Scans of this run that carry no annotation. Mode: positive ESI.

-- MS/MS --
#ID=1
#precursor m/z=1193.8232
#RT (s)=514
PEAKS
146.980|204
184.072|961
611.499|157
735.493|251
780.556|149
782.570|130
794.564|999
795.567|422
796.573|319
797.581|180
806.569|259
808.578|146
810.610|130
832.578|144

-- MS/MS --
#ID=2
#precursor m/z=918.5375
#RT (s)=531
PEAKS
146.980|786
184.069|144
421.231|71
510.278|65
577.523|91
599.495|398
600.504|126
723.422|150
723.489|446
724.494|261
782.475|179
782.567|999
783.571|406
784.569|245

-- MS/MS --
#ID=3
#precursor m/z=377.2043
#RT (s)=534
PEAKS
141.086|119
146.983|186
156.084|59
177.028|48
203.045|78
204.053|44
221.055|359
277.112|666
289.181|45
321.120|174
321.139|219
322.132|65
329.292|46
377.203|999

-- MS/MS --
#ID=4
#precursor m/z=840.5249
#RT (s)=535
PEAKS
146.979|309
184.071|999
185.075|52
421.227|73
577.481|42
577.525|31
599.493|129
723.491|90
724.490|73
782.560|208
783.567|128
784.514|35
784.589|42
837.615|37

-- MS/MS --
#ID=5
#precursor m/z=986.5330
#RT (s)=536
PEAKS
146.978|358
184.069|70
421.230|173
422.237|87
577.518|94
599.507|204
600.435|77
600.502|73
723.497|391
724.498|211
780.544|82
782.573|999
783.566|515
784.578|162

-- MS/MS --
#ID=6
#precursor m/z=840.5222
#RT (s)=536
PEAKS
146.981|360
184.072|999
185.075|46
421.234|104
577.519|75
599.489|134
600.514|78
601.517|61
723.493|141
724.493|48
782.566|316
783.568|136
784.578|36
838.614|46

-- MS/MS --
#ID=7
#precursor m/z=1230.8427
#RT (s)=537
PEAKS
146.980|131
184.071|157
723.493|247
773.500|127
774.508|160
782.447|116
782.568|999
783.503|122
783.576|486
784.581|205
809.600|100
832.581|648
833.588|378
834.578|207

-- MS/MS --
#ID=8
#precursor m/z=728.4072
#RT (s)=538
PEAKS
175.098|107
176.107|52
184.072|426
246.184|117
321.149|65
377.208|108
380.150|55
421.213|147
450.216|999
451.218|249
452.212|369
453.221|103
542.506|53
666.499|55

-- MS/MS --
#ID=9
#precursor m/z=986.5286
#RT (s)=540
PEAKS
146.981|286
164.993|62
184.072|77
421.227|80
422.225|64
577.487|72
599.499|149
600.519|63
723.401|71
723.497|321
724.496|174
782.573|999
783.573|493
784.572|140

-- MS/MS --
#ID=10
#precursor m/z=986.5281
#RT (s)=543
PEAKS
146.979|403
421.226|147
578.513|98
599.476|131
599.509|186
600.501|136
723.372|77
723.484|382
724.499|173
780.552|95
782.564|999
783.570|609
784.533|113
784.576|107

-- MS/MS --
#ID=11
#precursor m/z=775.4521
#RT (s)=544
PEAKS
124.998|21
146.982|70
184.072|999
185.073|72
186.078|29
203.042|15
221.047|19
321.142|69
377.204|136
378.203|22
421.230|330
422.232|54
599.503|18
723.499|17

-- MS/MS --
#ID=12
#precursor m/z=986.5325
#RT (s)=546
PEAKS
146.978|305
421.231|339
422.231|71
577.515|102
599.506|177
600.507|70
723.485|236
724.491|173
780.538|69
782.273|38
782.566|999
783.569|484
784.570|100
850.553|80

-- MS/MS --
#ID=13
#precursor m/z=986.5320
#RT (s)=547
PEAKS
146.980|445
184.071|75
421.228|477
422.235|113
429.086|58
577.530|69
599.500|166
600.511|106
723.484|364
724.503|89
782.565|999
783.572|727
784.521|78
784.577|202

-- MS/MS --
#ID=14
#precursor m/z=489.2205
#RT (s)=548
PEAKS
146.979|253
158.959|42
203.043|116
221.047|215
227.122|38
321.069|42
321.141|386
352.795|35
421.140|44
421.232|999
422.232|190
486.510|37
487.339|47
487.380|45

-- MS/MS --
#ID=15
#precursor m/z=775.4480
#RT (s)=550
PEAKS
124.998|20
146.977|82
184.071|999
185.075|57
203.042|23
221.051|17
321.144|81
322.143|31
377.203|185
378.208|27
421.231|504
422.233|93
599.492|18
723.462|17

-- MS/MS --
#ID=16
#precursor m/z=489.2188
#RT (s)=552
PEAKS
141.083|61
146.978|214
158.961|76
203.039|233
221.049|157
321.024|52
321.080|93
321.139|674
322.147|67
421.160|122
421.229|999
422.197|163
422.238|135
423.239|58

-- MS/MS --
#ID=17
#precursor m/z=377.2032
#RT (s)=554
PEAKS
141.088|103
142.099|36
146.978|317
203.023|80
203.044|104
221.051|389
222.066|35
277.116|876
278.119|61
321.084|35
321.135|476
374.333|42
375.386|46
377.200|999

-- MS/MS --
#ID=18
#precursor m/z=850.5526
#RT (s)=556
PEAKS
146.980|742
421.230|50
577.516|185
578.521|80
599.498|432
600.506|162
601.505|54
723.482|444
724.410|47
724.499|224
725.479|57
782.565|999
783.563|388
784.576|107

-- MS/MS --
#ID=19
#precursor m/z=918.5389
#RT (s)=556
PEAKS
146.978|413
317.200|209
421.231|99
577.526|94
599.498|347
600.494|189
635.458|121
723.498|430
724.495|233
782.567|999
783.566|477
784.569|104
915.702|583
916.701|394

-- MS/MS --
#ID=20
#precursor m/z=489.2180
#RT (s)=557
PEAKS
146.956|31
146.982|137
203.041|125
221.049|143
321.140|494
322.151|38
352.179|37
421.229|999
422.183|72
422.235|339
423.240|33
487.315|58
487.365|85
487.416|40

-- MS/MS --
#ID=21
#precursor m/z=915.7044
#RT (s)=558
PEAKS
146.979|435
317.210|132
421.228|127
577.515|128
599.499|368
600.501|93
635.462|75
723.491|473
724.500|113
780.553|63
782.567|999
783.561|333
913.737|58
915.713|339

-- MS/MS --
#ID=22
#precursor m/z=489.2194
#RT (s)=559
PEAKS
146.981|285
203.044|59
221.053|105
222.062|41
321.084|39
321.137|368
322.147|104
398.293|41
421.165|93
421.231|999
422.228|127
423.241|48
487.323|48
487.362|49

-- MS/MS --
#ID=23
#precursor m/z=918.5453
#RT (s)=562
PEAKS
146.980|600
317.210|120
421.228|91
577.517|166
599.499|399
600.490|196
723.494|464
724.497|180
725.498|96
782.568|999
783.568|532
784.559|104
915.700|260
916.705|183

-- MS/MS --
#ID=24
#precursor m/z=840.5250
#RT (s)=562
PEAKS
146.981|951
184.070|487
421.229|169
577.513|221
599.431|141
599.493|369
600.496|123
723.484|431
724.472|143
780.562|85
782.565|999
783.569|346
784.549|91
838.646|86

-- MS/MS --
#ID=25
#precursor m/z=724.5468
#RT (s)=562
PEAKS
327.235|36
371.240|65
372.248|43
421.230|173
422.244|65
445.262|46
468.232|163
468.307|999
469.306|390
470.341|42
685.438|71
721.552|40
722.540|59
724.548|748

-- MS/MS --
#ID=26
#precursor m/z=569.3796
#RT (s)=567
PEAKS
142.934|100
147.113|44
158.961|66
164.920|999
166.907|57
169.087|40
216.929|43
259.173|37
321.139|48
360.255|47
378.209|39
421.237|170
422.236|100
567.363|42

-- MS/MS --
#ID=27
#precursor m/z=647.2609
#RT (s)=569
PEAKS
142.936|265
160.941|31
164.920|999
166.911|31
232.907|310
234.906|24
252.268|57
264.207|29
264.269|199
265.273|61
282.272|41
421.234|88
645.477|40
645.513|27

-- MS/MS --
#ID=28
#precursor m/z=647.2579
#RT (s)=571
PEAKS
142.940|208
144.929|47
160.946|50
164.919|999
166.911|75
232.907|457
264.268|330
265.265|45
377.150|32
421.229|169
422.244|55
511.290|32
645.485|66
645.572|51

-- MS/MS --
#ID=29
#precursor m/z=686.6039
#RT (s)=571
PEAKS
142.935|74
146.980|52
151.152|41
164.919|128
263.170|41
288.234|55
321.144|103
405.287|39
421.231|339
422.199|95
683.504|52
683.594|51
684.599|118
686.600|999

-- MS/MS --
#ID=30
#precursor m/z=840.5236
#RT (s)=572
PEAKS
146.981|844
164.919|167
184.069|524
232.912|175
421.239|268
577.522|243
599.499|385
600.509|236
723.496|521
724.497|270
782.568|999
783.549|331
783.588|284
784.580|145

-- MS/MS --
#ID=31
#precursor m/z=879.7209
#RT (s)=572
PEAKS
146.980|331
421.232|259
422.232|122
466.213|999
467.216|280
468.214|383
625.512|113
626.516|133
751.521|97
782.567|94
808.572|165
809.576|178
877.660|130
879.716|871

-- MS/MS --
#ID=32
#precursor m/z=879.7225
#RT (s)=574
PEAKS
146.981|320
421.230|160
450.219|73
466.212|999
467.215|386
468.212|521
469.219|130
625.526|78
626.522|87
749.512|94
808.578|109
809.597|88
810.606|108
879.713|871

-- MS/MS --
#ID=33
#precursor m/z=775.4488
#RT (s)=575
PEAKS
146.979|76
164.921|20
184.071|281
203.041|25
221.053|29
232.902|35
277.116|27
321.145|157
322.148|42
377.204|340
378.210|81
421.232|999
422.236|216
423.234|40

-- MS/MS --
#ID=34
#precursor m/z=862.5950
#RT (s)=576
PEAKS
146.978|73
246.184|41
421.232|80
422.227|37
432.220|31
450.089|55
450.217|999
451.220|308
452.216|416
453.221|86
454.227|35
749.496|30
859.669|40
862.591|34

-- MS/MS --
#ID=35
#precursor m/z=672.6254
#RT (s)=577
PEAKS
134.997|64
203.044|51
233.134|56
271.173|88
273.100|61
274.218|78
274.275|143
275.280|59
278.185|48
421.233|259
422.226|67
670.513|46
670.562|62
672.626|999

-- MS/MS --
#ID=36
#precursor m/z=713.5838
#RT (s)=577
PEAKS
142.937|86
164.920|294
232.907|133
300.887|31
316.255|67
317.207|999
317.263|39
318.173|48
318.212|152
321.136|49
420.174|32
421.231|184
422.214|46
713.585|318

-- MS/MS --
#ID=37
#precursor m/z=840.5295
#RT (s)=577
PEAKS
146.980|999
184.072|205
226.948|133
421.237|328
577.495|176
577.522|183
599.452|152
599.497|478
600.495|258
723.496|550
724.490|186
782.496|239
782.567|865
783.556|422

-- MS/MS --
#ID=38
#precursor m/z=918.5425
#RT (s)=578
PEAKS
146.978|726
317.201|161
421.235|190
510.275|151
577.518|227
599.488|352
600.486|121
723.494|574
724.498|245
782.404|111
782.564|999
783.572|544
784.569|169
916.723|99

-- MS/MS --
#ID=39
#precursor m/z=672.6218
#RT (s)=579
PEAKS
254.229|59
273.095|123
274.208|62
274.251|88
274.279|114
275.160|50
278.158|62
278.188|58
321.143|60
394.230|52
421.227|121
670.543|46
670.626|68
672.626|999

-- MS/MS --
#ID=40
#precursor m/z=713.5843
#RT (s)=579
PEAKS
142.938|49
164.921|163
232.904|176
234.186|25
315.187|26
317.206|999
318.207|143
421.226|146
422.206|24
422.237|52
710.587|28
711.562|29
711.714|28
713.580|337

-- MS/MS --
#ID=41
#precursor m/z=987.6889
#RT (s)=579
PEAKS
146.980|178
421.230|541
422.230|169
450.218|336
599.503|174
650.299|192
668.385|231
723.490|304
762.430|264
782.567|999
783.569|525
874.551|280
875.581|131
985.240|234

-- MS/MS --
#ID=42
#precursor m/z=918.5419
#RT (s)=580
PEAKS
146.980|644
421.234|167
510.246|109
510.284|117
577.522|228
599.496|423
600.504|203
723.488|492
724.496|280
782.564|999
783.571|474
784.567|124
915.653|111
915.720|96

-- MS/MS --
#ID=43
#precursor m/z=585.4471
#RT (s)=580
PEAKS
146.984|54
188.154|60
203.039|49
221.051|84
257.029|52
321.159|89
322.134|66
421.228|363
422.241|99
529.337|59
529.380|87
530.366|63
583.486|65
585.447|999

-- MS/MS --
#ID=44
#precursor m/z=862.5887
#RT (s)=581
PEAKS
146.977|35
184.073|22
380.141|87
421.230|34
450.088|34
450.216|999
451.159|27
451.221|404
452.215|400
453.223|87
613.498|23
749.496|24
794.572|30
796.575|36

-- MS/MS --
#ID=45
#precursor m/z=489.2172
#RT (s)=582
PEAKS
146.978|393
203.042|111
221.053|372
321.048|35
321.142|408
322.069|35
322.144|68
374.337|26
421.166|162
421.230|999
422.239|192
423.205|31
423.249|26
487.371|34

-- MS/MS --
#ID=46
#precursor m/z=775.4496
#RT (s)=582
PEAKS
146.977|70
164.921|25
184.072|267
203.044|26
221.051|46
277.109|35
321.144|175
322.152|30
377.205|364
378.206|53
421.229|999
422.143|23
422.231|205
423.244|32

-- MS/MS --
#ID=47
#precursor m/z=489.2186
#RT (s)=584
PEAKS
141.081|60
146.981|252
203.012|28
203.041|95
204.053|29
216.924|27
221.054|266
321.142|719
322.142|43
323.144|27
421.228|999
422.235|310
423.234|28
487.360|34

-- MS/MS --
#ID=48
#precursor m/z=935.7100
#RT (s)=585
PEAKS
146.981|116
216.927|121
269.142|213
421.230|283
526.271|164
689.542|140
782.570|212
808.581|155
931.235|112
932.231|173
933.244|103
933.685|111
933.744|153
935.712|999

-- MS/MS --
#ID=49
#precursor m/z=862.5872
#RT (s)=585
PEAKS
146.982|87
380.142|49
421.210|40
421.235|40
422.219|38
450.216|999
451.222|423
452.116|30
452.217|432
453.210|85
749.510|25
796.567|31
808.554|28
862.579|44

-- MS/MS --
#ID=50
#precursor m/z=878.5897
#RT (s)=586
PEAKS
146.979|240
421.228|75
450.218|67
466.210|999
467.217|310
468.214|357
469.210|86
603.538|72
625.520|83
749.506|98
808.534|69
808.560|75
809.569|64
810.596|102

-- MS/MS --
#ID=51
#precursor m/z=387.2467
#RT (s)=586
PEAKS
185.095|54
198.074|59
269.086|56
269.151|999
270.160|80
367.201|73
385.239|70
385.272|113
385.298|149

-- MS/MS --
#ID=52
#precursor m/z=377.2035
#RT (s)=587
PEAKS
141.083|82
146.980|259
177.028|32
203.048|81
221.020|78
221.053|301
222.056|49
264.169|23
277.060|55
277.119|746
278.117|55
321.143|217
322.143|79
377.204|999

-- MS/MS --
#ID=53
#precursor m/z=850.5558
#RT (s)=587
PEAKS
146.980|949
164.993|78
577.516|277
578.519|143
599.497|499
600.465|108
600.505|152
723.492|442
724.491|206
725.496|86
780.552|54
782.561|999
783.570|433
784.579|101

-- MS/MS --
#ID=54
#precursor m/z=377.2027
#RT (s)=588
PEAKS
141.068|30
141.087|112
146.950|62
146.981|283
177.026|34
203.042|93
221.005|25
221.051|390
277.114|335
278.120|89
321.138|382
322.139|74
357.298|26
377.203|999

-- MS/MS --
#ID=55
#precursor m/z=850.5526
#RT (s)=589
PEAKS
146.980|999
577.523|264
578.521|140
599.495|446
600.503|210
601.510|90
721.453|63
723.493|619
724.501|242
725.510|82
780.552|75
782.568|974
783.569|557
784.574|189

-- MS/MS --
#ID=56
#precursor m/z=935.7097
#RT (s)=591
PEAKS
146.981|134
158.959|66
226.946|99
269.149|532
421.222|153
526.266|180
690.508|75
723.483|76
782.555|78
931.719|80
932.689|82
932.756|72
933.732|70
935.707|999

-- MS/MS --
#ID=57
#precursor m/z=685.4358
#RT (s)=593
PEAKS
685.435|999

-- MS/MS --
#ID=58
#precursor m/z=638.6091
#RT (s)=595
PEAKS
164.911|51
226.950|45
238.076|48
238.103|75
283.261|999
284.265|300
285.249|40
285.264|52
311.292|960
312.292|209
313.292|60
421.233|123
636.482|36
638.611|211

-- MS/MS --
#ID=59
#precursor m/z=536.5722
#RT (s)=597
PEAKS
136.112|26
148.930|25
239.088|25
264.253|35
270.948|28
281.290|29
282.270|57
283.278|40
284.249|39
284.304|90
285.301|64
421.209|44
534.482|27
536.575|999

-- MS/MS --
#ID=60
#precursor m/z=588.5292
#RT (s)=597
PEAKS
109.092|56
177.032|49
190.919|53
192.098|95
193.104|51
194.096|53
205.037|48
266.188|48
308.167|53
421.232|126
585.466|100
586.525|82
586.581|51
588.534|999

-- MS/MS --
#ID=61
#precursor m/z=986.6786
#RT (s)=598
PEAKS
146.984|148
421.229|670
422.231|145
450.216|347
451.214|99
452.225|131
599.496|179
723.499|269
724.497|130
782.468|132
782.564|999
783.568|387
784.572|106
986.680|694

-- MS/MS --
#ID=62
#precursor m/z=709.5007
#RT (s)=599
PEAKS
309.128|88
311.097|94
317.209|543
321.138|239
325.211|98
394.236|103
421.230|886
422.241|175
450.220|193
551.329|151
641.507|999
642.488|415
642.520|344
706.575|93

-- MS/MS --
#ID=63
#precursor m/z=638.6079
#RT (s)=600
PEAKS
209.051|88
216.917|46
238.065|97
283.260|973
284.264|243
311.228|54
311.288|999
312.294|278
360.230|46
421.232|115
636.460|48
636.557|48
636.649|69
638.611|170

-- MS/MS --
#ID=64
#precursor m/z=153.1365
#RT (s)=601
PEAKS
96.079|59
97.077|26
98.080|29
112.109|35
125.103|101
137.081|23
153.136|999

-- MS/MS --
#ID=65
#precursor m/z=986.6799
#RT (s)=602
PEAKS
146.979|215
226.953|114
421.232|268
450.218|605
451.221|161
452.200|116
599.479|138
723.490|290
724.500|132
782.563|934
783.483|118
783.571|510
784.569|155
986.683|999

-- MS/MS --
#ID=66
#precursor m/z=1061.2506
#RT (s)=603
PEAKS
226.951|196
239.096|109
299.054|159
321.132|84
355.069|85
356.058|115
420.203|84
421.238|172
510.289|136
782.576|96
783.571|139
1057.839|89
1059.256|994
1061.266|999

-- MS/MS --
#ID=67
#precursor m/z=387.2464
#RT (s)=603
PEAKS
198.060|47
269.151|999
270.152|181
344.186|48
385.279|117

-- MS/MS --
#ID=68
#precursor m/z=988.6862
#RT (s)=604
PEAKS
146.974|148
421.231|129
450.217|384
451.215|84
452.216|99
599.501|143
668.391|89
723.494|243
724.490|137
782.569|999
783.573|462
784.550|106
986.683|629
988.689|364

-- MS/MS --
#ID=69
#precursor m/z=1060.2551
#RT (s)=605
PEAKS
225.045|204
226.949|280
239.093|406
240.089|194
299.071|197
301.074|126
355.071|346
356.054|147
359.031|144
373.098|133
421.227|390
782.569|264
783.576|218
1060.262|999

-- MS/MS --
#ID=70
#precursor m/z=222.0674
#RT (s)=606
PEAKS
125.012|119
141.067|399
142.075|999
143.063|66
143.081|123
152.062|205
162.021|76
169.067|202
170.071|401
177.045|361
178.050|79
179.045|127
189.012|65
205.034|110

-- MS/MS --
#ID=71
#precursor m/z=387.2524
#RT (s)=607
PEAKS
135.003|63
175.136|50
269.093|50
269.152|999
270.149|239
385.284|131
385.315|94

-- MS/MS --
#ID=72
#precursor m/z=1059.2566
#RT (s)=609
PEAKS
146.984|221
167.052|201
239.097|543
299.054|343
356.065|296
421.231|317
450.212|236
724.495|206
782.551|459
783.545|438
783.583|321
784.539|221
784.598|222
1059.260|999

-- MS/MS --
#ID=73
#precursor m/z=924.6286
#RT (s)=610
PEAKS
246.186|34
450.215|999
451.216|353
452.216|388
453.217|102
510.272|52
784.570|30
920.692|30
920.740|84
921.661|37
921.732|85
922.004|31
922.698|38
922.746|55

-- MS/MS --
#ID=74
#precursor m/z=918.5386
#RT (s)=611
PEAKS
95.087|92
146.980|659
317.213|140
450.217|119
577.517|214
578.534|88
599.504|402
600.464|133
600.508|208
723.493|516
724.484|199
782.564|999
783.577|421
784.572|174

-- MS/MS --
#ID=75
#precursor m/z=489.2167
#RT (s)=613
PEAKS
135.002|32
146.980|305
158.966|85
199.066|33
203.039|78
204.026|33
221.054|218
222.065|44
277.116|33
321.145|498
322.145|100
421.122|38
421.229|999
422.230|241

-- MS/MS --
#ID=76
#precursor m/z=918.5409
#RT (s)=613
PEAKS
146.980|519
164.989|51
317.206|70
319.228|51
450.214|69
577.499|107
599.501|289
600.501|209
723.490|312
724.490|136
780.528|83
782.561|999
783.570|356
784.575|165

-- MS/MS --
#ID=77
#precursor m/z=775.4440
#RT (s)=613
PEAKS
146.957|26
146.979|42
184.071|225
221.055|65
226.957|19
277.118|27
321.141|174
322.130|22
377.199|363
378.207|93
379.230|21
421.230|999
422.235|224
423.244|21

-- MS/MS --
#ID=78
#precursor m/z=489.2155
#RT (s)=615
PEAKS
146.981|220
158.962|28
203.041|111
216.917|38
218.916|38
221.055|210
226.947|31
269.119|21
321.137|371
322.144|82
421.228|999
422.227|251
487.294|32
487.363|32

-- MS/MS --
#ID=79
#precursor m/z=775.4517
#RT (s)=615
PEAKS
146.980|60
184.073|167
221.054|53
277.118|29
321.098|29
321.142|201
377.204|347
378.166|27
378.206|62
421.127|37
421.229|999
422.197|76
422.231|142
423.246|32

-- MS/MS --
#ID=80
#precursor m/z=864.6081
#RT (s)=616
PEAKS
146.981|31
246.185|110
247.188|25
397.375|25
422.216|115
423.219|26
432.207|69
433.218|30
434.201|26
450.217|999
451.220|296
452.114|27
452.215|305
453.221|72

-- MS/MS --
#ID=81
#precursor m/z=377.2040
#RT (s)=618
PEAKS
141.085|167
146.883|29
146.979|260
181.040|24
203.040|111
220.999|31
221.053|421
277.115|618
278.113|60
321.095|71
321.147|444
322.148|47
375.278|26
377.203|999

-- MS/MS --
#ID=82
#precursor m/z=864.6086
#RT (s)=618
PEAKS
226.951|35
246.183|105
397.385|25
422.221|94
423.231|29
424.218|38
432.210|100
433.209|31
434.202|21
450.090|21
450.217|999
451.220|285
452.216|320
453.216|93

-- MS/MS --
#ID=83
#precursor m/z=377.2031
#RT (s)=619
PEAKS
141.087|60
146.977|359
176.066|40
202.026|23
203.039|92
221.053|419
222.063|30
277.042|39
277.115|568
278.122|111
321.144|294
322.132|32
375.401|31
377.203|999

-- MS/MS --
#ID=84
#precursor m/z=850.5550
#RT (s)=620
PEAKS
146.980|973
450.212|161
451.226|70
452.210|126
577.515|275
599.401|72
599.498|526
600.494|200
723.491|535
724.498|202
725.485|91
782.565|999
783.564|542
784.569|138

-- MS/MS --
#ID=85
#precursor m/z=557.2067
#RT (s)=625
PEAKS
135.007|41
146.956|42
146.979|223
158.114|46
158.962|43
203.045|72
221.053|64
226.949|67
321.142|313
421.137|72
421.230|999
422.230|216
423.226|44
555.503|43

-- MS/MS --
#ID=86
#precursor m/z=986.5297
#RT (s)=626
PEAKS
146.982|345
226.947|439
421.228|263
450.207|156
510.247|151
510.280|202
599.490|201
599.524|151
723.493|349
724.502|168
782.564|999
783.517|185
783.565|444
919.733|167

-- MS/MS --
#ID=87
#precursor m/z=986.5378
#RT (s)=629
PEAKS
146.978|346
226.952|195
421.229|102
450.222|187
510.278|161
511.281|123
599.503|222
600.501|142
723.497|314
724.504|223
782.464|149
782.568|999
783.568|365
784.576|133

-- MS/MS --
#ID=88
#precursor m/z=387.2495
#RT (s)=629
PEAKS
191.047|51
233.021|52
269.147|999
270.151|250
349.036|64
385.290|159
387.250|143

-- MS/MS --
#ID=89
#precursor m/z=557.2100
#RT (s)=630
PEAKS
146.979|203
158.156|34
158.958|50
203.041|125
221.052|105
226.945|41
321.073|52
321.141|334
322.106|33
322.148|74
421.233|999
422.229|169
423.231|41
555.454|56

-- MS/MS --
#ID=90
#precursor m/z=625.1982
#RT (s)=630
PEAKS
146.980|86
158.964|99
178.055|86
179.044|99
207.035|145
221.054|157
226.953|129
321.141|184
413.979|87
421.231|999
422.232|138
540.008|118
622.027|836
623.034|411

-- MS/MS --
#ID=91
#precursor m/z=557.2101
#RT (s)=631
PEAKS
146.978|195
158.960|72
203.043|75
218.913|37
221.053|111
321.144|292
322.134|62
421.233|999
422.228|167
423.214|54
486.326|46
487.330|36
554.523|44
555.497|39

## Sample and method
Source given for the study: animalia
Acquired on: maXis
Preparation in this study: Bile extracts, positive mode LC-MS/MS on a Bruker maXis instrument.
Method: positive mode LC-MS/MS, maXis
Material: bile
Title: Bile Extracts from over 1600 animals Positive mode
